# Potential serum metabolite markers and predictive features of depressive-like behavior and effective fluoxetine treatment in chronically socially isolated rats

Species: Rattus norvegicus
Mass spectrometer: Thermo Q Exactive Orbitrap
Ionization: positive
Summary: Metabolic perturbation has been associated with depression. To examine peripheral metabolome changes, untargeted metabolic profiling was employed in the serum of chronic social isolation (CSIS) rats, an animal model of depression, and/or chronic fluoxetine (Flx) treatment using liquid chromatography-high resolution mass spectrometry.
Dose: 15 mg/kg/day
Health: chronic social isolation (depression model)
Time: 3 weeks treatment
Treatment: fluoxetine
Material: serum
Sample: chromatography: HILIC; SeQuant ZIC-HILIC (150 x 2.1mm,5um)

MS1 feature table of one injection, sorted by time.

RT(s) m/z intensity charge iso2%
298 225.123 2.9e5 1 -
298 291.048 1.3e5 - -
298 301.138 1.1e5 - -
298 243.133 1.0e5 - -
298 585.269 9.5e4 1 -
298 199.021 6.8e4 - -
298 137.059 5.3e4 - -
298 95.013 2.9e4 - -
298 423.274 2.4e4 - -
298 178.122 2.4e4 - -
301 204.138 1.8e6 1 -
301 219.174 1.6e6 1 -
301 177.039 5.4e5 1 -
301 194.066 5.1e5 - -
301 342.336 5.1e5 - -
301 173.096 4.7e5 - -
301 370.367 2.2e5 - -
301 265.110 1.9e5 - -
301 340.251 1.5e5 - -
301 129.018 1.3e5 - -
301 368.351 1.2e5 1 -
301 156.138 1.0e5 - -
301 145.101 9.6e4 - -
301 250.038 6.0e4 - -
301 564.063 5.2e4 - -
301 141.018 4.4e4 - -
301 240.195 3.9e4 - -
301 113.023 3.5e4 - -
301 391.339 3.2e4 - -
301 134.071 2.9e4 - -
301 144.081 2.4e4 - -
301 421.057 2.3e4 - -
304 134.096 8.5e5 1 -
304 569.140 1.4e5 - -
304 180.138 6.7e4 - -
304 574.095 5.1e4 - -
304 74.030 4.2e4 - -
304 149.107 3.6e4 - -
304 111.007 3.2e4 - -
308 484.204 9.1e5 1 -
308 542.246 5.8e5 1 -
308 214.180 2.1e5 - -
308 345.253 9.9e4 - -
308 150.091 6.7e4 - -
308 450.377 3.6e4 - -
308 274.022 2.6e4 - -
308 572.342 2.4e4 - -
308 201.990 2.2e4 - -
311 325.084 1.7e5 1 -
311 238.111 8.8e4 - -
311 269.074 6.4e4 - -
311 190.107 5.5e4 - -
311 206.066 4.1e4 - -
311 202.143 3.8e4 - -
311 347.066 3.7e4 - -
311 186.149 3.4e4 - -
311 282.278 3.2e4 - -
311 208.071 2.8e4 - -
314 211.069 1.8e6 1 -
314 171.076 6.9e5 1 -
314 172.060 4.6e5 1 -
314 84.044 3.7e5 - -
314 137.107 3.6e5 1 -
314 129.066 3.5e5 1 -
314 187.107 3.5e5 - -
314 120.044 2.1e5 - -
314 267.097 2.0e5 - -
314 150.038 1.5e5 - -
314 138.091 1.3e5 - -
314 61.040 1.2e5 - -
314 269.149 1.2e5 - -
314 170.081 1.1e5 - -
314 169.097 1.1e5 - -
314 294.169 1.0e5 - -
314 227.042 7.3e4 - -
314 148.112 7.0e4 - -
314 367.339 6.6e4 - -
314 147.076 6.0e4 - -
314 220.100 5.8e4 - -
314 124.076 5.6e4 - -
314 115.050 5.6e4 - -
314 350.289 5.6e4 - -
314 252.107 4.6e4 - -
314 285.084 4.4e4 - -
314 143.081 4.3e4 - -
314 85.040 3.7e4 - -
314 190.084 3.6e4 - -
314 205.118 3.2e4 - -
314 100.021 3.2e4 - -
314 154.045 3.0e4 - -
314 148.048 2.9e4 - -
314 308.169 2.7e4 - -
314 324.074 2.7e4 - -
314 374.191 2.4e4 - -
314 122.084 2.3e4 - -
314 298.346 2.3e4 - -
314 154.086 2.1e4 - -
314 216.123 2.0e4 - -
318 144.982 1.6e6 - -
318 150.055 9.3e5 1 83
318 269.110 8.3e5 1 -
318 116.070 7.3e5 - -
318 206.084 5.9e5 1 4
318 124.112 5.4e5 1 -
318 253.118 3.0e5 1 -
318 64.016 2.2e5 - -
318 271.128 1.2e5 - -
318 228.195 1.1e5 - -
318 210.091 9.8e4 - -
318 131.016 9.5e4 - -
318 184.060 7.8e4 - -
318 132.011 7.7e4 - -
318 188.128 7.3e4 - -
318 141.102 7.1e4 - -
318 395.144 5.9e4 - -
318 142.086 5.7e4 - -
318 338.341 5.1e4 - -
318 182.081 4.1e4 - -
318 222.097 3.9e4 - -
318 204.086 3.8e4 - -
318 149.042 3.6e4 - -
318 85.011 3.6e4 - -
318 560.429 3.4e4 - -
318 108.081 3.2e4 - -
318 192.032 2.8e4 - -
318 452.205 2.7e4 - -
318 89.071 2.6e4 - -
318 249.105 2.5e4 - -
318 82.065 2.5e4 - -
318 148.036 2.4e4 - -
318 288.252 2.4e4 - -
318 192.138 2.3e4 - -
318 188.055 2.2e4 - -
318 420.331 2.1e4 - -
318 178.050 2.1e4 - -
318 166.122 2.0e4 - -
321 399.126 1.7e5 1 -
321 234.206 1.5e5 - -
321 538.482 1.0e5 - -
321 162.076 8.4e4 - -
321 156.065 6.9e4 - -
321 102.037 5.5e4 - -
321 172.042 3.1e4 - -
321 174.076 3.1e4 - -
321 139.086 2.5e4 - -
321 115.075 2.5e4 - -
321 188.074 2.3e4 - -
321 138.055 2.2e4 - -
321 391.283 2.0e4 - -
324 183.068 6.3e5 1 -
324 158.117 3.8e5 - -
324 512.467 3.2e5 1 -
324 196.169 1.1e5 - -
324 378.320 6.5e4 - -
324 165.058 5.8e4 - -
324 185.055 4.7e4 - -
324 188.091 4.3e4 - -
324 306.100 2.9e4 - -
324 296.043 2.7e4 - -
328 281.106 4.6e5 1 -
328 510.451 2.6e5 1 -
328 208.064 1.6e5 - -
328 254.111 1.5e5 - -
328 267.058 1.4e5 - -
328 142.122 9.1e4 - -
328 160.133 9.0e4 - -
328 550.392 4.5e4 - -
328 511.128 4.4e4 - -
328 582.290 4.3e4 - -
328 268.970 3.7e4 - -
328 508.083 3.3e4 - -
328 223.144 3.1e4 - -
328 230.011 3.0e4 - -
328 202.082 3.0e4 - -
328 206.102 2.6e4 - -
328 186.076 2.4e4 - -
328 372.310 2.2e4 - -
331 245.076 1.0e6 1 -
331 215.102 8.7e5 1 -
331 489.145 3.5e5 1 -
331 173.092 3.5e5 1 -
331 200.164 3.0e5 - -
331 180.065 2.9e5 - -
331 225.006 2.7e5 - -
331 128.070 2.6e5 1 -
331 127.086 2.3e5 - -
331 145.049 2.2e5 - -
331 329.127 1.9e5 - -
331 242.032 1.9e5 - -
331 394.170 1.3e5 - -
331 484.435 1.1e5 - -
331 154.061 1.1e5 - -
331 503.128 8.8e4 - -
331 293.112 6.6e4 - -
331 262.103 6.1e4 - -
331 191.045 5.1e4 - -
331 559.175 5.0e4 - -
331 197.092 4.5e4 - -
331 151.096 4.3e4 - -
331 463.250 4.2e4 - -
